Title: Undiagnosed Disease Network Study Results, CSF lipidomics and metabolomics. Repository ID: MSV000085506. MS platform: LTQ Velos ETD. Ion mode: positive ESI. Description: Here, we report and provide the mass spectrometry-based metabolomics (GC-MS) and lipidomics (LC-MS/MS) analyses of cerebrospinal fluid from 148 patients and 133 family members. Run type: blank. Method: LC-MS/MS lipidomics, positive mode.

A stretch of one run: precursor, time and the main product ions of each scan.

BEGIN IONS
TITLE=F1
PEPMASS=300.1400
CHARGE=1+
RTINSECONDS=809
283.0893 100
282.1404 61
272.1763 16
265.1915 9
257.9609 15
254.1116 16
242.0501 8
241.0753 22
240.1711 20
212.2262 8
175.0495 12
167.9616 8
164.9785 18
160.1407 19
END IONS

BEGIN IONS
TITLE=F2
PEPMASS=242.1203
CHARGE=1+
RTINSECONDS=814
225.1161 57
224.1537 100
200.0258 18
197.2337 11
196.2176 19
187.1319 10
184.1779 12
183.1813 10
182.2135 34
181.1526 11
173.0718 13
142.1028 14
115.1222 13
80.9790 19
END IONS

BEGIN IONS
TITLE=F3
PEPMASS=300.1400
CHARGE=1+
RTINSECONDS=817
291.8687 19
283.1900 100
282.2513 43
266.3257 9
245.2538 11
215.0001 15
181.1642 11
157.0741 11
136.9486 7
132.9084 13
128.0658 11
123.0702 16
97.0894 10
91.1184 7
END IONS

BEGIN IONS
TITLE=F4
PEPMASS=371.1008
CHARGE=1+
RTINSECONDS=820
355.0698 82
339.0381 4
299.0615 7
285.0096 100
281.0509 10
268.9767 3
266.9987 61
158.9629 3
149.0448 7
133.0856 2
END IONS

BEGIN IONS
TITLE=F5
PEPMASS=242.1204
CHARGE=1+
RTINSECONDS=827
225.2184 47
224.2037 100
214.1404 7
207.2554 7
201.1922 5
199.8402 23
196.1411 19
184.2280 11
183.2373 7
182.1749 39
164.9279 5
152.9185 6
137.1068 9
124.1037 7
END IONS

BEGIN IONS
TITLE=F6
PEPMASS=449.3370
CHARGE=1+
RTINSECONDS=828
440.9510 8
440.3205 8
432.4486 26
431.4060 100
413.4433 16
403.4254 8
391.3085 10
390.1672 11
389.2939 21
387.1617 7
363.9916 11
361.4346 9
335.2928 7
313.0786 7
END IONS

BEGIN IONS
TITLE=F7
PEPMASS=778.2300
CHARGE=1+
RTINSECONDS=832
761.5212 8
743.0818 100
741.8598 8
693.5120 8
505.0767 33
504.0385 11
503.0706 16
447.1008 17
445.1996 15
431.1149 17
429.1454 13
373.1492 11
371.1500 12
281.0941 10
END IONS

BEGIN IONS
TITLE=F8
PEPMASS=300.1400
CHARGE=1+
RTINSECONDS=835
283.2306 100
282.2460 54
268.3242 8
264.2611 10
245.2066 5
242.1591 10
241.1597 18
240.0565 16
227.2686 5
226.2079 7
166.1558 10
153.0937 10
151.9949 5
111.0874 9
END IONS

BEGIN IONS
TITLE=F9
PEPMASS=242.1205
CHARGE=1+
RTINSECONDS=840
225.1683 24
224.0374 100
210.1707 9
207.1290 5
206.0870 15
200.1994 8
197.1004 7
196.1799 8
182.0286 46
169.0688 7
168.0733 5
128.0200 5
123.0846 6
122.0060 6
END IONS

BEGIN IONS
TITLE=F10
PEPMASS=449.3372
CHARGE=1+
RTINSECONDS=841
449.3313 85
440.4319 13
432.1828 17
431.2476 100
413.1577 12
407.3500 7
403.2955 6
391.1850 8
389.3132 26
369.1009 8
363.7486 7
361.2568 7
349.2749 7
305.3317 7
END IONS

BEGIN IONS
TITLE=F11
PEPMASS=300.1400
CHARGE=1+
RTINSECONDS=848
283.1407 100
282.1775 45
270.1827 9
241.9959 21
240.8391 18
239.8619 19
226.0944 9
216.0704 21
214.8810 16
171.1206 10
167.9510 16
156.0683 13
149.0034 8
136.9695 10
END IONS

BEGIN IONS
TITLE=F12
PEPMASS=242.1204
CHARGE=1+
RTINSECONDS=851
237.0567 7
225.1871 45
224.1149 100
200.1169 20
199.0831 13
184.1149 7
181.9848 76
142.0128 21
138.0240 24
130.1487 16
126.9428 7
123.1428 9
98.0772 8
80.9829 8
END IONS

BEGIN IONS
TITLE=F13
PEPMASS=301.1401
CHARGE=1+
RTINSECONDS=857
301.1447 100
283.0738 3
258.1291 2
245.1936 4
242.8332 2
240.2198 55
213.0807 1
188.9543 2
187.1010 1
131.0132 2
97.0186 1
END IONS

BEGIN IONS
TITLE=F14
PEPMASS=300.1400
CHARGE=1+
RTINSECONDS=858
283.2992 100
265.1459 23
264.1289 33
257.2121 24
256.3004 40
254.1038 31
240.1126 71
234.1062 41
211.0876 27
206.1937 32
202.1390 29
187.2181 25
170.1140 29
72.0847 32
END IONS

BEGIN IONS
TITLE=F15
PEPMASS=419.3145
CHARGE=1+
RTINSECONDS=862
271.1168 3
149.0231 100
137.0573 3
123.0411 5
END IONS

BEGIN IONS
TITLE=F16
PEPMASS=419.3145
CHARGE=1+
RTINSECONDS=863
401.2458 10
373.2941 2
363.0870 3
359.0784 3
331.2611 3
293.1306 22
275.0151 100
148.9299 53
127.0186 47
85.0688 12
END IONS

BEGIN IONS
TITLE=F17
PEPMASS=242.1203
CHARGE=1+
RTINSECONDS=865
225.0974 48
224.0552 100
208.0751 11
205.9158 9
201.1957 7
200.0306 39
198.2480 17
196.1003 31
195.0945 7
184.1507 22
182.0870 43
169.0405 10
140.0089 9
132.9963 9
END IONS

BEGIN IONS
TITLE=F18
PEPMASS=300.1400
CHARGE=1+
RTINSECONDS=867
283.1477 100
282.2014 56
266.3353 10
265.3347 16
258.1151 14
241.1024 32
240.1361 16
226.1113 16
222.1952 19
209.0554 15
200.0486 9
199.1861 17
152.1390 10
123.0591 12
END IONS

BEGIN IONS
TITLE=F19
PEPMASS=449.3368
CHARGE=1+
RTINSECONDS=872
440.2902 16
432.0551 25
431.2409 100
413.3688 10
403.1999 10
391.3912 9
390.6790 17
389.2750 50
387.0465 9
369.2270 12
367.1016 9
361.2443 9
291.1361 9
137.1329 10
END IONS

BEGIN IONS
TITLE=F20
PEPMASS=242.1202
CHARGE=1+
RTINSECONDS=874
225.0801 34
224.0840 100
207.0914 7
206.1204 8
198.1331 7
197.1198 6
196.2393 13
189.0605 6
183.1691 7
182.0647 40
179.0330 7
154.0638 13
151.0538 6
125.0198 7
END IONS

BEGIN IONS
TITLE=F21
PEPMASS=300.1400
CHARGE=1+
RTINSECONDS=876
283.3151 100
281.2681 10
266.1058 27
254.2991 17
244.1608 13
242.1545 8
241.0967 19
212.2127 10
199.0824 13
196.2198 12
174.9327 56
113.0780 12
111.1093 10
100.1142 10
END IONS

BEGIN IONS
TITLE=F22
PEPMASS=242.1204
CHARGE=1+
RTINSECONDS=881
225.0728 59
224.1580 81
207.1275 18
199.9935 17
199.0633 12
197.1370 15
182.0896 100
179.0596 15
168.0520 34
155.0463 13
154.1853 16
114.0143 16
96.8650 18
59.0096 13
END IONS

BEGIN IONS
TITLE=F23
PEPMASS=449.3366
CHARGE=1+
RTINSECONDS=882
428.2128 13
395.1710 14
375.2042 13
328.8340 100
267.3154 13
247.0966 13
123.1160 18
109.1012 24
95.0843 14
END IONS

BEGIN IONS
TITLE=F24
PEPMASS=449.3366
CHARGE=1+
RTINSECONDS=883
440.3434 19
432.1216 21
431.2325 100
414.0882 10
413.3482 8
403.3500 11
391.2693 10
389.1565 29
387.0843 7
364.9562 7
361.3684 8
349.3288 7
221.2067 6
123.1283 7
END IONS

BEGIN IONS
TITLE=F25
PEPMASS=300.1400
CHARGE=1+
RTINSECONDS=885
283.0288 100
282.2668 72
269.1606 14
265.2633 11
242.9797 10
223.9767 12
222.0483 12
214.9518 29
209.0864 12
208.1752 11
168.0087 13
153.0039 10
149.0982 14
139.0735 11
END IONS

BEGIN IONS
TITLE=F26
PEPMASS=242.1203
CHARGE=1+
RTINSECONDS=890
225.1111 40
224.2224 100
214.1657 9
212.9906 8
205.9802 17
196.0269 18
184.0205 13
183.1997 35
182.1077 81
181.1840 28
169.1320 16
155.9934 11
106.0353 8
81.0811 16
END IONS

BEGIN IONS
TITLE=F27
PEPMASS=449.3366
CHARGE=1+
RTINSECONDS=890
432.1446 13
431.3221 13
393.8923 10
328.8338 100
261.1299 10
192.8225 12
175.1440 10
139.1844 10
128.9536 15
123.1165 20
109.1003 22
95.0084 11
END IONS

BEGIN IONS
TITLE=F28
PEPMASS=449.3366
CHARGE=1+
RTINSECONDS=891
449.3362 41
440.4831 14
432.2438 17
431.3127 100
430.6764 7
421.3420 6
414.2621 7
413.2550 11
408.1135 9
391.2451 17
390.4580 7
389.2502 28
361.2597 7
291.2564 6
END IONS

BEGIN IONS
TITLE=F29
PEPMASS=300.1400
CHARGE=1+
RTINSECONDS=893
283.1164 88
282.2070 100
264.0658 12
257.9838 15
254.0024 13
244.1852 13
241.1487 26
240.1703 22
225.2696 18
215.1120 11
198.2218 13
187.1695 15
164.8897 20
72.0566 20
END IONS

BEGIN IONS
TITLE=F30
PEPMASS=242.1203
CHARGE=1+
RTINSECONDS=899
225.1382 52
224.1831 100
214.2217 14
206.1817 8
199.9931 42
197.0787 13
196.1252 24
183.9174 13
183.0743 16
182.1345 36
169.1526 12
118.0800 10
113.1303 12
81.0352 12
END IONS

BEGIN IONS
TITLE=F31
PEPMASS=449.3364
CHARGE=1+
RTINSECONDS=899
385.7479 13
328.8335 100
261.1465 13
248.7542 13
123.1167 30
123.0805 17
109.1005 26
107.9718 11
107.9677 14
END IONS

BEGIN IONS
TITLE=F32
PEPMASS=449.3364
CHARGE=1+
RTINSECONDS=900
440.4258 10
432.1992 14
431.2799 100
413.2361 9
403.3548 7
391.3641 11
389.1563 28
387.0945 7
371.3257 8
367.0620 7
365.0466 9
361.3339 8
349.2664 7
335.3581 11
END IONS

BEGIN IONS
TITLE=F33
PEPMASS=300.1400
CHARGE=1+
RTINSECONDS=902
290.8559 20
283.1506 100
282.1141 40
273.3004 13
265.2472 30
254.1530 21
244.2441 14
241.0024 20
239.9936 37
207.2138 13
199.9426 22
167.1635 14
114.1301 25
111.0119 24
END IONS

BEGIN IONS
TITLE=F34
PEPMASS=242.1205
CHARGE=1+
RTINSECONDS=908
225.1882 70
224.1716 100
215.1937 13
206.0867 16
200.1311 23
199.1847 14
196.1990 17
165.1985 10
164.0934 9
142.0048 11
123.0656 13
110.0091 12
80.9321 18
79.0968 10
END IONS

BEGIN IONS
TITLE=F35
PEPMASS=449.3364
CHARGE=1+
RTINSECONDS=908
432.1598 17
357.1469 14
328.8339 100
286.8747 13
275.8318 13
237.1081 16
226.2750 14
209.1395 15
166.0629 18
149.0163 13
140.1087 13
123.1168 27
109.1008 35
99.0447 19
END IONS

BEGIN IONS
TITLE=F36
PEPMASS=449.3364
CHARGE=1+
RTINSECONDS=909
441.0435 9
432.2110 14
431.2520 100
413.1497 12
391.3682 17
390.7576 10
389.2142 32
385.7955 9
371.2819 10
364.9368 16
361.2414 10
309.1434 12
291.2533 9
141.1429 15
END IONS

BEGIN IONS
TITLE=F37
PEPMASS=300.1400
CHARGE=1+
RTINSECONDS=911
283.2301 100
282.2787 35
272.0056 17
265.2331 38
264.2093 11
240.9610 11
238.9787 11
200.0870 21
168.1920 18
153.8835 14
153.1004 15
140.1678 12
127.1436 8
123.0973 15
END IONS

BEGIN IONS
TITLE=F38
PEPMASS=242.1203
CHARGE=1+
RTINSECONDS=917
225.0956 31
224.0609 100
210.1268 15
207.0178 9
200.0989 10
196.2125 11
191.1077 8
185.1465 6
183.0459 22
182.0675 57
169.0774 13
165.0328 6
159.0691 9
123.0958 6
END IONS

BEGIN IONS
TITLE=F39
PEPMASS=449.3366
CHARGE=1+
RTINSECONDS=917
431.3465 12
431.3122 10
411.1417 11
389.2259 14
357.1473 14
342.2855 12
328.8330 100
131.9399 10
123.1174 18
123.0804 20
109.1007 18
107.9677 12
97.0637 12
95.0852 13
END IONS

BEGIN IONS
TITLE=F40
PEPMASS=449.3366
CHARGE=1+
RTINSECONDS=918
441.0529 8
432.3546 14
431.2463 100
429.8427 7
413.3658 13
403.4396 11
391.1584 16
389.2274 24
387.1975 7
371.2561 8
365.0698 8
333.2620 7
291.1252 8
141.1674 7
END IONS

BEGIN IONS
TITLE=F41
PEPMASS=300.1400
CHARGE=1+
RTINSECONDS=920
286.1276 12
283.1197 72
282.2013 100
272.2953 23
241.1147 29
226.0977 14
211.2091 12
173.1718 10
168.0439 14
163.8379 10
159.0078 30
136.0363 13
106.0523 10
99.1121 12
END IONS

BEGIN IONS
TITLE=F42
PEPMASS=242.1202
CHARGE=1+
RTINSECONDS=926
225.1829 35
224.0876 100
214.1417 9
202.1251 10
201.2007 5
200.0014 24
182.2080 23
178.0639 6
172.1836 16
171.1763 6
157.0531 19
123.8872 6
113.0399 9
106.1317 6
END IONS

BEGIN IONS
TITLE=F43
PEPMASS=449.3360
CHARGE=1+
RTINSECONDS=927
432.3448 11
431.2784 100
421.1846 9
413.3717 11
407.2900 5
403.3519 7
391.3417 13
390.0640 7
389.1866 28
361.2982 7
319.3033 10
309.2397 8
244.9785 6
141.1420 6
END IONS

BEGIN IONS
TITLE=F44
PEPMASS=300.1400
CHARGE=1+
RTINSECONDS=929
283.1926 100
282.1347 71
258.1460 36
254.0061 23
245.1955 17
242.1201 17
240.1235 66
214.9954 18
182.9642 16
179.0697 27
166.9700 14
138.0485 20
123.9329 13
114.1501 44
END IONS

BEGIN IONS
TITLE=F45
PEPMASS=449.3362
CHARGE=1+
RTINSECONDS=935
432.3591 23
431.2810 100
413.3025 12
391.3212 11
389.2877 26
375.4237 6
371.3588 6
368.8968 6
361.3182 15
337.3051 13
335.2497 7
291.3249 10
142.0785 8
141.0662 9
END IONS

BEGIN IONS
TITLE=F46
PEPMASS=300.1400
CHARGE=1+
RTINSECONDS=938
283.1499 100
282.0974 41
272.3115 8
265.1700 17
259.0671 19
254.3160 23
244.2733 26
242.1046 26
241.0895 14
240.1366 16
214.8966 10
155.0324 10
137.1835 8
95.1028 8
END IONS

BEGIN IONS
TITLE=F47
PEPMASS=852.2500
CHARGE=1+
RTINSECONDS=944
834.4850 11
817.0854 100
815.7789 16
578.9288 11
505.1463 10
503.2599 11
447.1323 12
445.2245 13
430.1575 12
373.1541 13
371.1440 11
357.0209 14
355.9836 16
354.9985 27
END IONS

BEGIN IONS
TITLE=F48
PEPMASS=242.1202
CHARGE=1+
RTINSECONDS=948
225.1170 91
224.1002 100
223.2028 25
215.1707 17
212.0027 13
199.9228 22
196.0700 10
183.0934 29
182.1040 33
181.0789 20
168.9963 10
142.0304 18
98.0515 11
81.1119 15
END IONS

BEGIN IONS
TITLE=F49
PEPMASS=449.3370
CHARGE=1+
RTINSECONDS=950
440.2975 9
432.1010 18
431.2566 100
421.2763 8
413.3674 9
391.3740 10
389.2310 35
387.1191 11
364.8022 17
363.8451 9
361.2954 10
337.2356 10
221.1303 7
123.0587 12
END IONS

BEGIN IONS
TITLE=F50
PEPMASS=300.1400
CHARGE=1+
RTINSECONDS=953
283.1535 100
282.1519 63
264.0358 16
257.8976 21
254.2279 23
241.9598 14
240.1986 36
235.8682 19
228.1402 11
226.0988 17
214.9150 15
199.0423 14
160.9773 11
143.8985 16
END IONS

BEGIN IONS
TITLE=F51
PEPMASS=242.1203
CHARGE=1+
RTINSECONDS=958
225.1099 25
224.0900 100
223.1226 6
200.1170 10
198.2095 8
196.1661 27
184.1628 8
183.1626 17
182.1310 45
171.1779 4
159.8702 5
142.1895 17
138.1500 8
81.0302 7
END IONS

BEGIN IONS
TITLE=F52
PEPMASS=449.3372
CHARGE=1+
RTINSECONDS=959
440.4146 10
432.2561 11
431.2988 100
413.3336 18
403.3263 10
391.2147 7
389.2237 28
387.3225 7
371.1306 8
364.8809 8
363.9341 9
361.2233 10
291.1476 11
290.1464 9
END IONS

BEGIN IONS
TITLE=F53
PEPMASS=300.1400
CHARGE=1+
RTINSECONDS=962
283.0461 75
282.1833 100
276.9483 16
264.1436 13
258.8674 16
257.8629 9
254.1535 18
242.1376 18
224.9919 9
199.1870 11
177.9610 12
167.9850 20
165.1403 9
124.9346 18
END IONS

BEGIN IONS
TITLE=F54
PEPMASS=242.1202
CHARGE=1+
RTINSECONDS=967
228.1060 5
225.0231 39
224.0707 100
215.1577 4
207.1778 8
196.1613 10
186.0456 8
184.1921 7
183.0962 10
182.1315 36
181.1274 5
156.0197 4
153.1892 6
137.0922 5
END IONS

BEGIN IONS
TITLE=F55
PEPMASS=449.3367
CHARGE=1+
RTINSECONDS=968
433.1373 68
432.1620 30
431.2647 100
413.4515 10
405.3470 10
403.2163 6
391.1433 13
389.2554 33
371.2757 9
369.2180 7
365.0131 9
361.4471 10
351.0037 8
336.3319 7
END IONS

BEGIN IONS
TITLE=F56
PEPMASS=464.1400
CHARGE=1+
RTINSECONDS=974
436.2396 4
431.0855 29
400.3776 4
361.0249 75
360.0255 13
359.0282 9
343.0149 100
342.0165 13
341.0195 12
151.0424 8
149.0444 18
147.0652 10
133.0082 5
108.0453 5
END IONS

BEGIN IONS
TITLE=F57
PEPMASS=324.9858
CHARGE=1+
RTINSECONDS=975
308.1633 10
307.1898 100
306.1917 30
289.2558 8
282.8707 9
281.3201 8
279.1988 15
267.0689 15
265.2330 24
263.1642 13
237.1136 18
165.0005 9
137.0760 10
123.0685 13
END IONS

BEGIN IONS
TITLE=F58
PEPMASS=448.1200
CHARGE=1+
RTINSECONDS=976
432.0879 7
362.0255 77
361.0254 34
360.0270 13
344.0155 100
343.0148 48
342.0168 24
328.8344 12
327.9832 10
151.0415 17
150.0441 13
149.0447 39
147.0651 11
107.9665 6
END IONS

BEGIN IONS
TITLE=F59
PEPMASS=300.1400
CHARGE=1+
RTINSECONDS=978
283.2241 100
282.2547 72
270.2551 14
265.2980 8
259.0444 10
255.0880 8
240.2833 8
230.1907 8
199.1831 7
179.1588 7
169.8963 9
151.1340 16
127.9894 18
124.9723 7
END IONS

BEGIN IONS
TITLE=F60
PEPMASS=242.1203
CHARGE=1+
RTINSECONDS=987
225.0658 71
224.0428 100
207.0181 40
201.0985 15
185.2321 10
183.0721 14
182.1285 34
180.1782 8
169.0567 38
165.0930 24
164.0704 10
154.1811 10
153.0261 7
142.1389 9
END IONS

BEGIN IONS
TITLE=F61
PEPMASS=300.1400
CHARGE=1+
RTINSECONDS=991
283.2085 58
282.2659 100
278.0039 21
272.1654 34
258.0887 12
241.2221 86
240.0555 38
223.2436 11
210.2360 10
205.2183 17
189.0419 11
159.0897 16
151.1039 39
138.9669 13
END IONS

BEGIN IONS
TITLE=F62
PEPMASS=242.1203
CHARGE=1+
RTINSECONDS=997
235.1281 18
225.2005 48
224.1860 100
216.2007 5
200.9338 5
200.1673 7
183.1832 37
182.1682 34
181.1934 21
178.1007 9
169.1321 18
161.1898 6
123.1246 7
108.0996 7
END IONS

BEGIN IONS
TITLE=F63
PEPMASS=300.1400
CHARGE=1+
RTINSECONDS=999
283.2061 100
282.2057 60
245.1537 19
243.1044 8
241.0694 18
240.1510 20
237.2918 8
225.9649 13
209.1317 8
199.9856 11
175.2072 9
169.0872 14
143.1295 10
79.0725 8
END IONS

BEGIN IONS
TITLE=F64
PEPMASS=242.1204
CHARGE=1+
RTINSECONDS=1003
225.2332 52
224.1862 100
206.1839 10
200.1734 22
196.1777 5
184.1414 9
183.0882 14
182.0337 48
168.9534 5
166.1357 5
142.1515 6
127.0102 5
123.0514 10
101.0546 8
END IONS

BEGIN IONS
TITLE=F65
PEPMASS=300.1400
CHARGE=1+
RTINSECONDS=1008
283.0937 100
282.1798 59
271.3107 14
257.9765 11
255.7614 15
240.0614 49
204.9893 23
167.1191 14
158.9100 16
156.9326 12
123.0601 20
114.0399 27
98.0456 17
97.0184 22
END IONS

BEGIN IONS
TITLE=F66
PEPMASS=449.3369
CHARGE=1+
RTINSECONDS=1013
440.3232 11
433.1343 6
432.2596 19
431.3143 100
421.2430 8
413.2852 6
407.1894 9
391.3569 21
389.2719 30
364.1111 7
361.3056 11
319.2630 6
249.1917 6
137.0979 7
END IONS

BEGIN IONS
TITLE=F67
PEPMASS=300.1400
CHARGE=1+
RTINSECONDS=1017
285.7324 18
283.1643 77
282.1631 86
268.1833 21
258.0424 24
254.7339 41
244.7660 17
240.2229 100
214.8665 19
212.1618 16
205.1228 22
199.8428 16
152.9449 47
113.1041 24
END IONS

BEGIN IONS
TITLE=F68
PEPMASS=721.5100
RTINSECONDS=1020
668.7275 5
661.4380 100
658.1942 5
637.0620 5
605.3746 97
549.3130 52
505.9932 5
493.2486 12
371.1622 7
307.1207 5
140.9725 5
END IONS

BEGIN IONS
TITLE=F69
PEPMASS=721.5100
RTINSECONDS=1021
704.4511 3
703.5815 11
702.8539 6
685.5710 3
665.4551 15
663.6893 4
662.8822 4
661.4820 100
659.1786 3
636.9850 5
636.2124 6
605.2916 5
585.9684 3
585.0720 3
END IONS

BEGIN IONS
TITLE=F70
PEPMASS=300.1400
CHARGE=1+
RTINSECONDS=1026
283.2494 100
282.1953 71
258.2440 22
240.2416 21
214.9931 12
214.0134 19
210.1906 31
200.0213 15
171.2049 20
158.9822 11
119.1174 14
114.0931 11
98.0435 14
95.0186 16
END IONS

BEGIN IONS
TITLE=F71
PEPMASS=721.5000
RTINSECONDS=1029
696.3475 5
661.4375 100
605.3741 93
549.3120 49
493.2481 8
441.7232 5
371.1570 7
357.1429 7
246.0625 5
228.0913 5
211.2075 5
207.8464 5
END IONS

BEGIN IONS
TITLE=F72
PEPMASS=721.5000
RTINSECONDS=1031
704.5223 9
703.6580 13
702.5011 7
685.5467 4
665.4380 15
663.3869 5
661.3729 100
658.4948 4
647.4044 4
637.1352 8
636.4011 15
633.4619 3
605.2260 7
591.3654 4
END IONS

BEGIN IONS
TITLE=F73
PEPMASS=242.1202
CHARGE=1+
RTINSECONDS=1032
225.2109 100
224.1864 81
213.2420 16
199.9959 37
199.1671 25
196.1703 35
183.0861 25
182.1082 56
169.0883 13
168.1070 14
154.1305 12
120.9553 17
112.0844 15
100.0681 18
END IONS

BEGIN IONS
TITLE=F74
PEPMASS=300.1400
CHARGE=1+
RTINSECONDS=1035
298.0291 13
283.2711 100
282.3005 90
265.1197 6
258.9814 34
258.1667 9
256.0936 17
245.0861 10
243.2913 10
241.1676 24
226.2736 12
197.1721 7
179.0097 13
154.1421 8
END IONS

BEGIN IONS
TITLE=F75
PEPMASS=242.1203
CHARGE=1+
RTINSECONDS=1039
225.0769 45
224.0959 100
214.2693 11
207.0984 7
201.0168 9
200.2021 16
198.2004 11
196.1572 7
182.0866 50
169.0565 15
154.1410 13
144.8743 7
144.0909 7
80.9648 19
END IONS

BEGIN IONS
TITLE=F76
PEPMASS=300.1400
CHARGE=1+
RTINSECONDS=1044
283.1776 100
282.1749 76
272.1621 15
265.2080 15
264.1287 20
258.0360 10
255.0617 20
254.2751 31
241.9720 15
241.0501 11
240.1404 31
177.0216 10
169.1141 9
88.1095 9
END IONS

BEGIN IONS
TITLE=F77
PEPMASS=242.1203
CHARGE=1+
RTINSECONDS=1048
225.0378 31
224.0452 100
213.9430 15
200.1610 16
197.1756 9
183.1167 32
182.0192 54
172.1949 13
169.0370 11
165.9958 12
142.1145 9
123.0460 15
120.9826 12
80.9758 15
END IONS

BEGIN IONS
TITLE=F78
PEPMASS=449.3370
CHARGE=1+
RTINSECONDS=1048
431.3501 20
339.7865 17
337.2384 34
328.8343 100
322.6767 16
310.8858 17
251.1922 16
203.2162 19
148.1537 19
139.0733 21
134.1402 15
123.1163 25
109.1009 26
95.0108 16
END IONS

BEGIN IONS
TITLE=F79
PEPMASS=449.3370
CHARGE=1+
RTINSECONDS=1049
441.1863 6
440.3101 8
438.3204 10
432.3575 14
431.2827 100
413.3282 14
391.3481 21
389.3657 24
375.3156 5
363.9814 6
361.2740 8
309.3273 5
149.1522 5
123.0558 6
END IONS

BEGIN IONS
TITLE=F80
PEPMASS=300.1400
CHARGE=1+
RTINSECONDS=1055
283.2047 86
282.2173 100
258.2469 12
255.3098 11
242.0905 11
223.2759 24
212.2164 21
185.2254 15
179.1051 9
168.0088 27
163.1472 12
152.1482 15
142.1693 17
97.0947 10
END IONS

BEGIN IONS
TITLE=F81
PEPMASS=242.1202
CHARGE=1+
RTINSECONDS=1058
225.1142 89
224.2437 82
186.1079 10
184.2311 11
183.0947 29
182.1360 100
169.1432 8
168.0514 11
154.1776 8
142.0901 13
123.1024 11
114.1245 9
109.9714 8
81.0463 8
END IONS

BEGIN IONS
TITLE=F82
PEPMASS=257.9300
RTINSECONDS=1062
241.1957 100
239.1850 21
230.2862 7
229.2261 11
225.1659 7
217.0555 12
215.1985 10
199.0576 19
198.0225 22
170.1433 15
169.0542 19
168.0913 10
123.0082 12
111.0678 7
END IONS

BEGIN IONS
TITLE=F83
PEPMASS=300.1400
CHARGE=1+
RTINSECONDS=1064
283.1929 100
282.2236 40
281.1977 17
245.0804 38
240.8611 14
240.1359 25
212.1440 15
167.9441 14
164.9043 16
159.1344 27
141.1451 12
126.8489 16
124.0006 13
108.9490 12
END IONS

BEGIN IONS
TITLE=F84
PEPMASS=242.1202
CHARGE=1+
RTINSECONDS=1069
225.2520 94
224.1427 100
214.2015 37
212.2390 10
207.0879 22
200.0677 52
182.1074 98
170.1511 32
154.1048 19
128.0218 14
116.0588 10
115.0662 9
112.1120 27
80.9933 11
END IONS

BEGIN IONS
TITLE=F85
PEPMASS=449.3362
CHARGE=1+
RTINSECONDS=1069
431.3158 28
431.0112 22
337.2397 30
328.8329 100
236.9162 23
134.8758 22
123.1167 33
110.0941 20
END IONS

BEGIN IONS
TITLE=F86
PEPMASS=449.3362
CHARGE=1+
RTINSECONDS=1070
441.2298 5
440.3562 16
432.2828 23
431.2943 100
417.3192 4
413.3622 9
407.2285 5
403.2969 9
391.2935 13
389.1995 19
387.0506 5
375.1574 6
361.2514 14
349.2564 4
END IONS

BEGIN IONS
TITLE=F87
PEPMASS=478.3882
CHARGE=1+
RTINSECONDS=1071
462.3112 12
461.2488 64
460.3239 100
443.2305 13
442.2500 13
420.4940 12
419.1941 27
418.2079 40
405.2514 11
393.1389 13
391.2839 15
357.0421 14
349.3039 13
343.1089 22
END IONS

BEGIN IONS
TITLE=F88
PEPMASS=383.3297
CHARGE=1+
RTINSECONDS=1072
366.1687 15
365.1605 100
347.0413 13
327.1148 26
325.2090 7
323.0474 54
309.1240 8
301.1894 14
295.1179 9
253.1356 13
163.1431 8
156.9941 16
137.0765 8
123.0885 8
END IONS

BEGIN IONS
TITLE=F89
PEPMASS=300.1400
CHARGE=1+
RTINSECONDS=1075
283.8875 21
283.1304 100
282.3300 59
264.9375 21
247.1691 18
245.1274 16
242.2014 15
208.2009 17
199.2201 13
183.0630 10
121.0232 9
113.8763 12
108.0536 14
95.0420 13
END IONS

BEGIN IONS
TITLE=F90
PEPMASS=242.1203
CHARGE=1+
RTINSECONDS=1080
225.0628 44
224.0817 100
205.8658 15
200.0367 10
198.9380 11
196.1753 16
182.0873 43
169.1582 16
164.0930 9
160.0255 6
142.0545 10
122.0922 8
106.0394 7
81.0911 12
END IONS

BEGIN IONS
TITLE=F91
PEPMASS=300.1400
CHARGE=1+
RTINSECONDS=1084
283.1825 100
276.9111 7
272.2861 9
254.2898 23
245.1946 7
241.9927 11
241.0801 16
240.1626 10
238.9991 6
212.1259 10
199.0747 8
168.0875 8
112.0600 11
106.1408 11
END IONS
